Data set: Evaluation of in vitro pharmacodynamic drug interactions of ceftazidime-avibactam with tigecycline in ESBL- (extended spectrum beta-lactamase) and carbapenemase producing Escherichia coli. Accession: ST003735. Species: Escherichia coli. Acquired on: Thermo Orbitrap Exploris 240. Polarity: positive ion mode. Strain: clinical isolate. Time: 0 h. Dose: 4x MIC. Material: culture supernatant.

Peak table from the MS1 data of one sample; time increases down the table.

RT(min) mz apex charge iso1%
4.90 288.1914 4.2e6 1 18
4.90 158.0963 1.6e6 - -
4.90 122.0962 1.1e6 - -
4.90 471.2918 9.5e5 - -
4.90 612.3051 9.1e5 - -
4.90 648.3104 6.1e5 - -
4.90 670.3435 5.0e5 - -
4.92 326.1472 2.5e6 - -
4.92 256.1693 1.7e6 - -
4.92 197.1283 1.5e6 - -
4.92 258.1835 1.1e6 - -
4.92 154.0860 9.7e5 - -
4.92 263.0785 5.6e5 - -
4.92 256.2323 5.0e5 - -
4.93 408.2125 2.5e6 - -
4.93 143.1177 8.6e5 - -
4.93 373.2553 7.0e5 - -
4.93 64.0445 5.7e5 - -
4.95 291.1335 1.4e6 - -
4.95 440.2135 9.5e5 - -
4.95 293.1605 7.6e5 - -
4.96 257.1738 3.5e6 1 14
4.96 380.2176 3.1e6 1 22
4.96 503.2704 2.8e6 1 28
4.96 372.1762 1.5e6 1 20
4.96 310.1732 1.4e6 - -
4.96 186.1122 5.4e5 - -
4.98 626.3972 2.0e6 1 24
4.98 171.1126 1.3e6 - -
4.98 393.2103 1.1e6 - -
4.98 235.1520 1.1e6 - -
4.98 321.1554 9.3e5 - -
4.98 642.3477 7.1e5 - -
4.98 515.3544 7.0e5 - -
4.98 371.2647 6.4e5 - -
4.98 408.1872 5.0e5 - -
4.99 92.1101 3.9e6 - -
4.99 492.2122 1.9e6 1 45
4.99 336.1914 1.9e6 - -
4.99 374.1472 1.1e6 - -
4.99 351.1311 6.5e5 - -
4.99 557.2959 5.9e5 - -
4.99 592.2835 5.8e5 - -
4.99 229.0638 5.5e5 - -
5.01 158.1173 4.1e6 1 11
5.01 367.1049 7.6e5 - -
5.02 633.3594 3.7e6 1 33
5.02 409.1843 3.2e6 1 20
5.02 195.1126 2.9e6 - -
5.02 132.1226 2.1e6 - -
5.02 580.3329 2.0e6 1 34
5.02 598.3225 1.8e6 - -
5.02 160.1079 1.2e6 - -
5.02 599.3753 9.8e5 - -
5.02 330.2020 8.9e5 - -
5.02 63.5406 8.0e5 - -
5.02 563.3540 6.5e5 - -
5.02 194.1173 6.3e5 - -
5.02 392.2286 6.0e5 - -
5.02 414.2343 6.0e5 - -
5.02 427.2546 5.2e5 - -
5.04 255.1582 5.5e6 - -
5.04 200.1643 5.1e6 1 13
5.04 132.1050 4.4e6 - -
5.04 72.0806 2.6e6 - -
5.04 334.1756 2.5e6 - -
5.04 624.3817 2.0e6 1 46
5.04 591.2805 1.2e6 - -
5.04 132.1099 7.1e5 - -
5.04 734.3162 6.3e5 - -
5.04 190.1588 5.2e5 - -
5.04 383.2285 5.2e5 - -
5.05 132.0987 3.7e6 - -
5.05 254.1533 1.9e6 - -
5.05 132.0814 1.6e6 - -
5.05 254.1723 9.3e5 - -
5.05 228.4183 8.8e5 - -
5.05 132.1085 8.3e5 - -
5.05 230.1859 6.3e5 - -
5.05 132.1420 5.9e5 - -
5.07 582.2946 9.9e5 - -
5.07 254.1465 5.5e5 - -
5.08 372.2318 2.8e6 - -
5.08 254.1493 1.2e6 - -
5.08 725.3381 1.1e6 1 35
5.08 281.0984 9.1e5 - -
5.08 673.3908 6.0e5 - -
5.08 184.1329 5.2e5 - -
5.10 88.1119 5.1e5 - -
5.12 74.0599 1.4e6 - -
5.13 390.1690 1.8e6 1 25
5.13 302.2070 1.5e6 1 21
5.13 299.2325 1.2e6 - -
5.13 316.1862 5.0e5 - -
5.13 183.1126 5.0e5 - -
5.15 371.2394 2.1e6 1 22
5.15 428.2498 1.3e6 - -
5.15 397.2554 9.6e5 1 28
5.16 74.0599 1.8e6 - -
5.16 322.1757 7.4e5 - -
5.16 117.1021 6.2e5 - -
5.18 440.2499 1.4e6 1 24
5.18 458.2281 9.6e5 1 30
5.18 243.1160 4.9e5 - -
5.19 129.1020 4.6e6 - -
5.19 646.3910 1.4e6 1 58
5.19 276.1594 9.3e5 - -
5.19 276.1782 8.4e5 - -
5.21 90.0548 3.2e6 - -
5.21 240.1453 2.5e6 1 14
5.21 84.0806 1.1e6 - -
5.21 625.3368 9.0e5 1 38
5.21 579.2985 7.4e5 - -
5.22 595.3261 5.8e6 1 33
5.22 358.1193 3.2e6 1 12
5.22 686.4223 2.7e6 1 44
5.22 342.1454 1.8e6 1 16
5.22 259.1438 1.6e6 - -
5.22 265.1115 1.3e6 - -
5.22 277.1676 1.2e6 - -
5.22 181.0969 9.2e5 - -
5.22 649.3907 8.6e5 1 47
5.22 277.0848 8.0e5 - -
5.22 708.4276 7.5e5 - -
5.22 679.3680 5.4e5 - -
5.24 245.1316 2.0e6 1 11
5.24 635.3751 1.7e6 1 29
5.24 548.3105 8.9e5 1 25
5.24 398.1684 6.3e5 - -
5.26 593.3647 3.6e6 1 34
5.26 70.0650 3.3e6 - -
5.26 217.1367 2.6e6 1 13
5.26 547.3264 1.2e6 1 30
5.26 256.0965 8.6e5 - -
5.26 639.3192 6.3e5 1 32
5.27 118.0861 5.8e6 - -
5.27 481.2651 3.2e6 1 32
5.27 69.0697 3.1e6 - -
5.27 449.2154 2.0e6 1 20
5.27 84.0806 1.4e6 - -
5.27 545.3106 5.2e5 - -
5.27 382.1946 5.0e5 - -
5.29 90.0548 2.6e6 - -
5.29 534.2946 8.0e5 1 39
5.29 664.4014 6.7e5 1 38
5.30 525.3023 1.6e6 1 29
5.30 104.0704 1.4e6 - -
5.30 637.3577 1.0e6 1 27
5.30 366.2019 8.7e5 - -
5.30 433.2415 7.3e5 - -
5.30 132.0813 5.8e5 - -
5.32 382.2445 3.6e6 - -
5.32 217.1613 7.2e5 - -
5.32 130.1053 6.1e5 - -
5.33 70.0650 3.6e6 - -
5.33 158.1173 2.2e6 - -
5.33 144.1017 1.7e6 1 13
5.33 458.2061 5.3e5 - -
5.35 171.1490 8.9e5 - -
5.35 218.1515 7.7e5 - -
5.35 257.1857 6.6e5 - -
5.35 199.1439 5.7e5 - -
5.35 199.1075 5.3e5 - -
5.36 429.2703 2.3e6 - -
5.36 227.1388 1.3e6 1 18
5.36 424.2074 1.2e6 1 28
5.36 293.1128 1.1e6 - -
5.36 383.2478 8.1e5 - -
5.36 72.0794 7.0e5 - -
5.38 213.1232 2.8e6 1 12
5.38 638.4224 2.4e6 1 40
5.38 115.0864 1.8e6 - -
5.38 412.1838 1.1e6 - -
5.38 356.2174 9.1e5 - -
5.38 228.1645 8.2e5 - -
5.38 610.3068 6.8e5 1 27
5.38 625.3906 6.3e5 - -
5.39 229.1674 1.2e6 - -
5.39 601.3908 1.1e6 1 34
5.39 618.3236 8.3e5 1 22
5.41 182.0922 1.3e6 - -
5.41 257.1606 1.0e6 - -
5.41 215.1453 5.1e5 - -
5.43 211.1439 5.8e6 1 14
5.43 546.3489 3.5e6 1 25
5.43 178.0860 2.9e6 1 12
5.43 132.1056 2.6e6 - -
5.43 295.1758 1.2e6 - -
5.43 603.3704 6.4e5 - -
5.43 114.0911 5.8e5 - -
5.43 587.3753 5.6e5 - -
5.44 657.3782 5.6e6 1 31
5.44 92.1101 4.7e6 - -
5.44 173.1282 3.1e6 - -
5.44 673.3521 2.7e6 1 29
5.44 629.3854 1.8e6 1 32
5.44 300.1914 1.6e6 - -
5.44 197.1282 1.3e6 1 21
5.44 577.3368 1.2e6 - -
5.44 691.4221 1.1e6 1 35
5.44 350.1472 7.5e5 - -
5.44 228.4181 7.1e5 - -
5.44 202.1265 5.1e5 - -
5.46 209.1031 2.6e6 - -
5.46 319.1991 9.5e5 - -
5.46 379.2052 5.7e5 - -
5.46 70.0731 5.6e5 - -
5.46 649.4118 4.9e5 - -
5.47 164.0704 5.0e6 1 11
5.47 70.0650 3.3e6 - -
5.47 116.0817 2.6e6 - -
5.47 453.2104 2.4e6 1 27
5.47 566.3208 1.7e6 1 22
5.47 384.1583 1.6e6 1 22
5.47 437.2366 1.3e6 1 19
5.47 667.3681 1.1e6 1 38
5.47 421.1601 8.1e5 - -
5.47 297.1554 6.9e5 - -
5.47 457.2636 6.7e5 - -
5.47 433.2764 6.4e5 - -
5.47 84.0806 5.6e5 - -
5.47 366.2131 5.5e5 - -
5.47 226.1462 5.4e5 - -
5.47 304.1651 5.1e5 - -
5.49 677.4067 1.3e6 1 37
5.49 156.0419 1.1e6 - -
5.49 430.2739 5.0e5 - -
5.50 233.1605 3.3e6 - -
5.50 72.0806 2.9e6 - -
5.50 132.1051 2.4e6 - -
5.50 612.3589 1.1e6 1 33
5.50 634.3435 1.1e6 1 42
5.52 226.1491 7.6e5 - -
5.52 221.0918 7.1e5 - -
5.52 132.1221 7.0e5 - -
5.52 574.3437 5.9e5 - -
5.53 226.1478 8.7e5 - -
5.53 585.3595 7.7e5 - -
5.55 640.4016 6.9e5 - -
5.55 505.2763 5.2e5 1 25
5.56 209.1283 5.5e6 1 13
5.56 394.1969 1.9e6 1 18
5.56 588.3018 9.2e5 - -
5.56 322.1757 7.6e5 - -
5.56 74.0599 7.4e5 - -
5.58 575.3213 1.4e6 1 29
5.58 212.1392 1.3e6 - -
5.58 159.0762 8.0e5 - -
5.58 669.3594 7.5e5 1 52
5.58 343.2336 6.6e5 - -
5.58 511.2504 5.3e5 1 33
5.58 274.1872 5.2e5 - -
5.60 227.1519 1.2e6 - -
5.61 444.2125 5.2e6 1 24
5.61 296.1621 6.2e5 - -
5.63 226.1603 1.1e6 - -
5.63 182.0810 1.1e6 - -
5.63 156.0419 9.3e5 - -
5.63 373.1600 8.3e5 1 17
5.63 644.3313 8.1e5 1 28
5.63 589.3221 7.9e5 1 33
5.64 596.3393 1.7e6 1 32
5.64 344.1925 7.7e5 1 21
5.64 521.2599 6.5e5 1 36
5.64 216.1358 5.7e5 - -
5.66 408.2124 5.9e5 1 32
5.72 452.2498 3.3e6 1 26
5.72 378.2019 2.7e6 - -
5.72 358.1605 1.2e6 - -
5.73 227.1023 4.5e6 1 10
5.73 488.3183 1.7e6 1 27
5.73 118.0888 1.2e6 - -
5.73 255.1582 1.0e6 - -
5.73 119.0830 7.2e5 - -
5.73 120.0903 6.4e5 - -
5.73 118.0682 5.0e5 - -
5.75 454.2655 9.6e5 1 26
5.75 257.1467 7.5e5 - -
5.77 70.0646 5.2e6 1 7
5.77 377.1848 6.9e5 - -
5.78 118.1034 5.8e5 - -
5.80 314.2182 4.9e6 1 16
5.81 215.1314 5.2e6 - -
5.81 431.2970 3.6e6 1 20
5.81 215.1300 2.8e6 - -
5.81 329.1491 1.4e6 1 22
5.81 236.1682 1.4e6 - -
5.81 118.0890 1.3e6 - -
5.81 577.2970 1.3e6 1 40
5.83 237.1232 4.4e6 1 14
5.83 215.0967 1.9e6 - -
5.83 215.1277 1.3e6 - -
5.83 215.1788 1.0e6 - -
5.84 150.0581 4.8e6 - -
5.84 340.1839 1.1e6 - -
5.86 216.1357 5.8e6 1 8
5.86 356.1577 1.6e6 - -
5.86 592.3331 7.5e5 1 46
5.86 320.1632 7.4e5 - -
5.86 329.1338 6.5e5 - -
5.86 390.2345 5.3e5 - -
5.87 70.0637 3.7e6 1 9
5.87 72.0806 1.9e6 - -
5.87 588.3592 1.7e6 1 34
5.87 169.1333 1.3e6 1 16
5.89 374.2281 4.0e6 1 21
5.89 141.0656 2.0e6 1 7
5.89 215.1494 1.4e6 - -
5.89 182.0810 1.0e6 - -
5.89 603.3701 7.2e5 - -
5.90 502.3228 1.2e6 1 30
5.90 447.2232 1.0e6 1 32
5.90 403.2548 5.4e5 - -
5.92 500.3071 2.6e6 1 20
5.92 441.2337 1.7e6 - -
5.92 566.3167 1.6e6 1 41
5.92 571.3438 1.6e6 - -
5.92 288.1913 1.5e6 1 13
5.92 215.0945 1.2e6 - -
5.92 348.2024 1.2e6 - -
5.92 352.1862 9.1e5 - -
5.92 273.1554 8.2e5 - -
5.92 512.2710 7.4e5 - -
5.92 427.2545 6.4e5 - -
5.92 500.2229 6.3e5 - -
5.92 308.1576 5.7e5 - -
5.94 495.2806 2.2e6 1 28
5.94 302.1495 1.5e6 1 17
5.94 574.3436 1.5e6 1 40
5.94 136.0755 1.2e6 - -
5.94 617.3855 1.2e6 1 36
5.94 611.3749 1.1e6 1 29
5.94 312.1315 6.6e5 - -
5.94 74.0598 6.4e5 - -
5.95 471.2807 4.7e6 - -
5.95 488.3072 3.9e6 1 26
5.95 546.3489 3.4e6 1 35
5.95 274.1758 2.8e6 1 12
5.95 397.2440 2.2e6 1 26
5.95 559.3439 1.2e6 1 33
5.95 76.0755 9.5e5 - -
5.95 370.1733 6.7e5 - -
5.97 61.0105 9.4e5 - -
5.97 630.3155 8.8e5 - -
5.97 144.1017 8.3e5 - -
5.97 344.1447 8.2e5 - -
5.97 217.0968 6.6e5 - -
5.97 383.1919 6.2e5 - -
5.97 379.1948 5.0e5 - -
5.98 357.2127 4.6e6 1 16
5.98 247.0998 5.3e5 - -
6.00 131.1176 1.9e6 - -
6.00 248.1104 8.4e5 - -
6.00 213.1596 7.0e5 - -
6.01 578.3208 2.2e6 1 33
6.01 543.3125 1.4e6 1 31
6.01 248.1074 1.3e6 - -
6.01 643.3469 1.0e6 1 28
6.01 681.3836 8.4e5 1 32
6.01 603.3157 7.9e5 - -
6.01 706.3789 6.2e5 - -
6.01 72.0794 4.9e5 - -
6.03 173.1282 4.6e6 1 7
6.03 699.3399 4.1e6 1 39
6.03 471.2918 2.3e6 1 16
6.03 358.1604 1.6e6 1 20
6.03 355.1607 8.7e5 - -
6.03 61.7781 5.6e5 - -
6.04 721.3219 1.7e6 1 43
6.04 737.2958 6.6e5 - -
6.04 709.3786 5.2e5 - -
6.06 372.1558 4.4e6 - -
6.06 655.3138 2.9e6 1 33
6.06 472.2842 1.4e6 - -
6.06 376.1533 1.0e6 - -
6.06 628.2995 6.3e5 - -
6.06 401.1844 5.9e5 - -
6.07 511.2865 2.5e6 1 26
6.07 677.2957 1.6e6 1 30
6.07 532.2791 1.6e6 - -
6.07 575.3211 1.6e6 1 26
6.07 138.0483 1.5e6 - -
6.07 611.2877 1.1e6 - -
6.07 157.0969 1.0e6 - -
6.07 424.2184 5.7e5 - -
6.07 693.2695 5.5e5 - -
6.09 520.2791 4.6e6 1 27
6.09 344.1036 4.2e6 1 18
6.09 378.2018 3.3e6 1 21
6.09 328.1296 2.1e6 - -
6.09 138.0547 1.5e6 - -
6.09 657.3240 1.4e6 1 24
6.09 531.2951 1.3e6 1 22
6.09 129.1020 1.2e6 - -
6.09 633.2702 7.0e5 1 41
6.09 445.2651 6.7e5 - -
6.10 591.3160 6.0e6 1 25
6.10 150.0604 5.0e6 1 11
6.10 330.2019 4.0e6 1 14
6.10 102.0548 3.7e6 1 5
